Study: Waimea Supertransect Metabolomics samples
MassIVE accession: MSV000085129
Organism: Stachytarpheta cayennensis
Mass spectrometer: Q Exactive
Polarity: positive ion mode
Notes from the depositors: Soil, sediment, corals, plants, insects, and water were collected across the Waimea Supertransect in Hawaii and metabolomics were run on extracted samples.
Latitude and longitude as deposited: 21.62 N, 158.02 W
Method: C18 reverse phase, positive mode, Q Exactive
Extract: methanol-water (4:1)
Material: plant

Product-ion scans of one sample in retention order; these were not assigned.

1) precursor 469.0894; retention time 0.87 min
s [>30%]:
229.0473 / 245.0783 / 469.0888
m [5-30%]:
197.0216 / 198.0297 / 199.0364 / 208.0981 / 213.0524 / 217.0839 / 231.0631 / 289.0072 / 373.0703 / 405.0952 / 405.1930 / 409.1260 / 423.1431 / 425.1002 / 437.0617 / 437.1187 / 451.1379
w [<5%]:
93.8590 / 175.1476 / 218.0363 / 232.9216 / 245.0212 / 263.0295 / 263.0536 / 377.1027

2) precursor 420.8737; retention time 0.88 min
s [>30%]:
248.8964
m [5-30%]:
94.9301 / 206.8858
w [<5%]:
210.9404 / 420.8736

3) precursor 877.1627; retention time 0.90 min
s [>30%]:
210.9407 / 705.1843
m [5-30%]:
126.0703 / 543.1343 / 787.1264 / 822.8358
w [<5%]:
104.1077 / 119.0836 / 162.8722 / 248.8974 / 566.6154

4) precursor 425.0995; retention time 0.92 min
s [>30%]:
209.0808 / 210.0841 / 290.9640 / 425.0997
m [5-30%]:
94.9301 / 96.9286 / 104.1077 / 177.0549 / 178.0583 / 192.9662 / 195.0664 / 196.0694 / 216.9654 / 228.9651 / 232.9230 / 245.1161 / 250.8944 / 252.8932 / 397.1052
w [<5%]:
91.9461 / 149.0607 / 150.0632 / 152.9351 / 178.0724 / 194.9673 / 203.0546 / 203.2214 / 208.8849 / 210.0494 / 210.8844 / 248.8975 / 263.1255

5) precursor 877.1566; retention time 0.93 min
s [>30%]:
705.1854
m [5-30%]:
210.9409 / 543.1296 / 643.6571
w [<5%]:
91.9466 / 232.9902 / 353.7786

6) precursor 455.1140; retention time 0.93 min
s [>30%]:
112.8960 / 427.1169 / 455.1159
m [5-30%]:
91.9466 / 133.1016 / 208.0973 / 210.9417 / 218.0344 / 229.0478 / 232.9232 / 247.0006 / 248.8967 / 260.0811
w [<5%]:
94.9300

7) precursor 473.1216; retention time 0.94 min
s [>30%]:
247.0365 / 265.0473
m [5-30%]:
94.9300 / 189.1267 / 207.1385 / 225.1488 / 232.9227 / 248.8963 / 261.0519 / 311.1458 / 473.1181
w [<5%]:
78.9152 / 111.9956 / 136.0640 / 149.0967 / 309.0109 / 434.9826

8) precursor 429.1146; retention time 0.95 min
s [>30%]:
191.0703 / 217.0472
m [5-30%]:
94.9302 / 159.0441 / 175.0398 / 189.0547 / 190.0627 / 203.0520 / 221.0807 / 231.0631 / 232.9216 / 248.8963 / 249.0730 / 267.0838 / 347.0908 / 365.1015 / 397.1289
w [<5%]:
119.0863 / 147.0442 / 161.0602 / 185.0434 / 193.0875 / 199.0381 / 207.0665 / 249.0370 / 277.0868 / 287.0711 / 337.1097 / 379.1212

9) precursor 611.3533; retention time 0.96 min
s [>30%]:
268.9825 / 611.3560
m [5-30%]:
192.9668 / 381.0807
w [<5%]:
125.9234 / 178.9877 / 192.0787 / 210.9400 / 222.9764 / 365.1073 / 527.1593

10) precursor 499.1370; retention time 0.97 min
s [>30%]:
261.0522 / 467.1104
m [5-30%]:
245.0210 / 435.0835 / 439.1155 / 499.1372
w [<5%]:
306.9373 / 407.0898

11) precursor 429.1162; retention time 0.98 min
s [>30%]:
159.0441 / 191.0703 / 217.0472
m [5-30%]:
94.9301 / 175.0400 / 185.0421 / 189.0546 / 190.0625 / 203.0528 / 221.0805 / 231.0628 / 232.9228 / 248.8966 / 249.0727 / 267.0839 / 347.0907 / 365.1022 / 397.1279
w [<5%]:
131.0498 / 161.0606 / 193.0875 / 206.8869 / 207.0661 / 235.0587 / 249.0362 / 277.0876 / 305.0815 / 333.0783 / 379.1217

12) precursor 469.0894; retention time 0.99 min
s [>30%]:
229.0471 / 245.0784 / 469.0884
m [5-30%]:
197.0210 / 198.0290 / 199.0367 / 200.9745 / 201.0336 / 208.0968 / 213.0528 / 217.0841 / 231.0629 / 232.9231 / 248.8974 / 261.0174 / 289.0069 / 373.0695 / 405.0960 / 405.1967 / 409.1262 / 419.1144 / 423.1398 / 425.1000 / 437.1207 / 451.1363 / 456.3733 / 457.4547

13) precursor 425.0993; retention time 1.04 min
s [>30%]:
210.0840 / 290.9641
m [5-30%]:
89.0603 / 94.9302 / 177.0548 / 178.0576 / 192.9667 / 196.0683 / 209.0807 / 216.9643 / 228.9642 / 232.9221 / 250.8948 / 252.8942 / 425.1015
w [<5%]:
96.9281 / 104.1073 / 133.0860 / 134.0894 / 149.0591 / 152.9357 / 190.9116 / 194.9663 / 195.0657 / 203.0520 / 240.1524 / 245.1152

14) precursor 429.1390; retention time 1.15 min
s [>30%]:
429.1370
m [5-30%]:
159.0443 / 189.0546 / 190.0627 / 191.0703 / 217.0473 / 221.0805 / 397.1289
w [<5%]:
119.0858 / 131.0495 / 161.0601 / 163.0757 / 175.0394 / 185.0428 / 193.0860 / 195.0657 / 199.0377 / 203.0537 / 205.0495 / 207.0654 / 231.0636 / 249.0726 / 263.0705 / 267.0845 / 277.0849 / 305.0815 / 315.0670 / 319.0619 / 319.0968 / 333.0743 / 337.1089 / 347.0912 / 351.1244 / 365.1018 / 397.0825 / 411.1245

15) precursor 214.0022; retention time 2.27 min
s [>30%]:
77.3511 / 81.9946 / 158.9277 / 204.9341
m [5-30%]:
75.7759

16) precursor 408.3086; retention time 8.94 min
s [>30%]:
81.0191 / 94.0269 / 250.1777 / 266.1727
m [5-30%]:
95.0348 / 108.0425 / 122.0578 / 136.0734 / 137.0816 / 150.0889 / 164.1049 / 178.1204 / 192.1358 / 206.1516 / 221.1747 / 236.1633 / 248.1630 / 309.1858 / 309.2199
w [<5%]:
406.2944

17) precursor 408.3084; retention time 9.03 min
s [>30%]:
81.0191 / 250.1775
m [5-30%]:
94.0267 / 108.0422 / 122.0583 / 136.0733 / 143.1112 / 150.0894 / 164.1054 / 178.1206 / 190.9376 / 192.1358 / 206.1153 / 206.1523 / 221.1749 / 236.1626 / 248.1614 / 266.1725 / 309.1906 / 309.2229

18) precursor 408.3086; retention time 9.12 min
s [>30%]:
81.0191 / 94.0269 / 250.1777
m [5-30%]:
108.0424 / 122.0578 / 136.0733 / 150.0892 / 164.1044 / 178.1205 / 192.1364 / 206.1519 / 221.1753 / 248.1623 / 266.1726 / 309.2097
w [<5%]:
95.0350 / 125.0007 / 151.0969 / 166.1403 / 206.1146 / 220.1676 / 236.1618 / 290.9098 / 362.3033

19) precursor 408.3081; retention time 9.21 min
s [>30%]:
81.0192 / 94.0269 / 250.1777
m [5-30%]:
108.0423 / 136.0735 / 150.0891 / 164.1046 / 178.1203 / 192.1362 / 206.1518 / 221.1746 / 248.1640 / 266.1712 / 309.1916 / 309.2240
w [<5%]:
79.9913 / 92.9443 / 95.0348 / 122.0577 / 227.7893 / 309.1441

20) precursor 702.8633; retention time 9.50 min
s [>30%]:
90.9771 / 158.9641 / 226.9514
m [5-30%]:
362.9258
w [<5%]:
294.9385 / 309.2036 / 430.9128

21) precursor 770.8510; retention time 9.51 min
s [>30%]:
90.9771 / 158.9641 / 226.9513
m [5-30%]:
362.9278
w [<5%]:
91.9464 / 189.1122 / 390.1329 / 430.9117 / 559.0713 / 612.3308

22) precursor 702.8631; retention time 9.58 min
s [>30%]:
90.9771 / 158.9640 / 226.9513
m [5-30%]:
362.9261
w [<5%]:
294.9394 / 430.9135

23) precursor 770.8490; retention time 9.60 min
s [>30%]:
90.9771 / 158.9640 / 226.9513
m [5-30%]:
362.9261 / 430.9145
w [<5%]:
215.0382 / 294.9386

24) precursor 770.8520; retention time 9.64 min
s [>30%]:
90.9771 / 158.9641 / 226.9514
m [5-30%]:
362.9258 / 430.9139

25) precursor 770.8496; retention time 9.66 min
s [>30%]:
90.9772 / 158.9641 / 226.9515
m [5-30%]:
362.9261 / 430.9161
w [<5%]:
294.9389

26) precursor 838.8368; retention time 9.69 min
s [>30%]:
90.9772 / 158.9641 / 226.9513
m [5-30%]:
362.9265 / 430.9111
w [<5%]:
294.9398

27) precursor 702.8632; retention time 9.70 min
s [>30%]:
90.9772 / 158.9641 / 226.9514
m [5-30%]:
362.9260
w [<5%]:
294.9391 / 430.9126

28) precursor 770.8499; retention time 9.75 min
s [>30%]:
90.9771 / 158.9641 / 226.9514
m [5-30%]:
362.9259 / 430.9148
w [<5%]:
294.9388

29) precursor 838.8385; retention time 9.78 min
s [>30%]:
90.9771 / 158.9640 / 226.9514
m [5-30%]:
362.9260 / 430.9137
w [<5%]:
294.9388

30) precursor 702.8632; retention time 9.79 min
s [>30%]:
90.9772 / 158.9641 / 226.9514
m [5-30%]:
362.9261
w [<5%]:
294.9383 / 430.9139
